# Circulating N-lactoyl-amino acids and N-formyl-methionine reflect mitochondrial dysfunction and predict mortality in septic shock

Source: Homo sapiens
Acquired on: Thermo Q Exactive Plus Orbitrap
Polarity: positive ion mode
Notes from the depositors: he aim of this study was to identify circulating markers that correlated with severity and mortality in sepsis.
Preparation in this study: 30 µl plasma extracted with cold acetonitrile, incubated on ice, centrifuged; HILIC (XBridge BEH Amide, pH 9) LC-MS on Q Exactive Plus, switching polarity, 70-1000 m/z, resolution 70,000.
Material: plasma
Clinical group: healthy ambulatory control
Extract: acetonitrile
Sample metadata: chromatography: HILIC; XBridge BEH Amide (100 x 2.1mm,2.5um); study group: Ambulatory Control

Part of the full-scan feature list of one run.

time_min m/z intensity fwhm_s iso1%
5.15 101.061 4.6e4 6 -
5.15 808.582 4.4e4 15 -
5.17 150.058 6.7e5 9 -
5.17 86.096 5.8e5 15 -
5.17 161.092 5.7e5 7 8
5.17 89.042 5.6e5 9 -
5.17 194.117 4.2e5 27 -
5.17 120.081 4.1e5 12 -
5.17 334.093 3.6e5 8 -
5.17 144.065 3.5e5 14 -
5.17 205.097 3.5e5 13 -
5.17 188.071 3.4e5 13 -
5.17 163.060 3.0e5 8 -
5.17 119.049 2.5e5 8 -
5.17 133.032 2.1e5 9 -
5.17 169.080 1.7e5 7 -
5.17 317.128 1.5e5 5 -
5.17 203.114 1.5e5 8 -
5.17 392.166 1.1e5 8 -
5.17 99.044 9.0e4 14 -
5.17 169.061 8.6e4 7 -
5.17 118.065 8.5e4 13 -
5.17 598.191 8.4e4 7 -
5.17 133.105 8.2e4 13 -
5.17 96.922 8.0e4 9 -
5.17 209.091 7.4e4 7 -
5.17 158.045 7.3e4 7 -
5.17 227.102 6.2e4 5 -
5.17 142.050 5.8e4 7 -
5.19 162.076 9.4e5 15 7
5.19 145.049 7.7e5 10 7
5.19 317.056 6.2e5 21 11
5.19 168.096 5.1e5 13 -
5.19 151.070 4.6e5 9 -
5.19 97.028 4.2e5 8 -
5.19 127.039 3.7e5 9 -
5.19 184.133 3.2e5 7 -
5.19 102.045 2.8e5 8 -
5.19 214.130 2.2e5 7 -
5.19 246.145 2.1e5 6 -
5.19 133.059 2.0e5 8 -
5.19 339.038 2.0e5 12 -
5.19 463.157 1.6e5 6 -
5.19 150.086 1.4e5 14 -
5.19 758.568 1.2e5 19 -
5.19 188.092 1.2e5 15 -
5.19 272.134 1.2e5 5 -
5.19 178.071 1.1e5 10 -
5.19 337.142 1.1e5 13 -
5.19 185.103 1.0e5 9 -
5.19 196.082 9.9e4 9 -
5.19 365.105 9.3e4 12 -
5.19 810.599 8.7e4 15 56
5.19 192.069 7.5e4 16 -
5.19 293.098 7.5e4 8 -
5.19 214.118 7.4e4 9 -
5.19 203.037 6.7e4 6 -
5.19 222.043 6.7e4 6 -
5.19 187.079 5.9e4 10 -
5.19 291.118 5.1e4 6 -
5.19 101.035 4.1e4 16 -
5.21 80.049 5.9e5 73 6
5.21 165.058 1.9e5 6 -
5.21 85.040 1.3e5 41 -
5.21 105.068 1.3e5 6 -
5.21 281.164 1.2e5 5 -
5.21 254.088 1.1e5 7 -
5.21 203.102 1.0e5 16 -
5.21 421.151 1.0e5 8 -
5.21 409.112 8.3e4 10 -
5.21 390.138 8.1e4 12 -
5.21 301.118 5.7e4 8 -
5.21 525.120 5.1e4 7 -
5.21 120.056 5.0e4 14 -
5.23 132.065 8.1e5 7 -
5.23 201.030 5.7e5 5 -
5.23 184.094 3.3e5 4 -
5.23 259.005 2.3e5 5 -
5.23 179.048 2.0e5 5 -
5.23 285.116 1.7e5 5 -
5.23 149.100 1.2e5 12 -
5.23 127.087 6.0e4 18 -
5.23 279.159 4.9e4 16 -
5.23 180.069 4.3e4 7 -
5.25 268.051 7.3e5 4 -
5.25 283.140 3.8e5 6 -
5.25 413.141 3.1e5 6 -
5.25 142.086 2.4e5 8 -
5.25 127.032 2.2e5 5 -
5.25 164.092 2.2e5 8 -
5.25 208.088 1.8e5 9 -
5.25 321.081 1.8e5 6 -
5.25 782.568 1.8e5 20 51
5.25 240.061 1.6e5 5 -
5.25 231.093 1.5e5 5 -
5.25 163.110 1.4e5 5 -
5.25 349.150 1.3e5 6 -
5.25 147.113 1.2e5 19 -
5.25 202.082 1.1e5 5 -
5.25 254.100 6.7e4 5 -
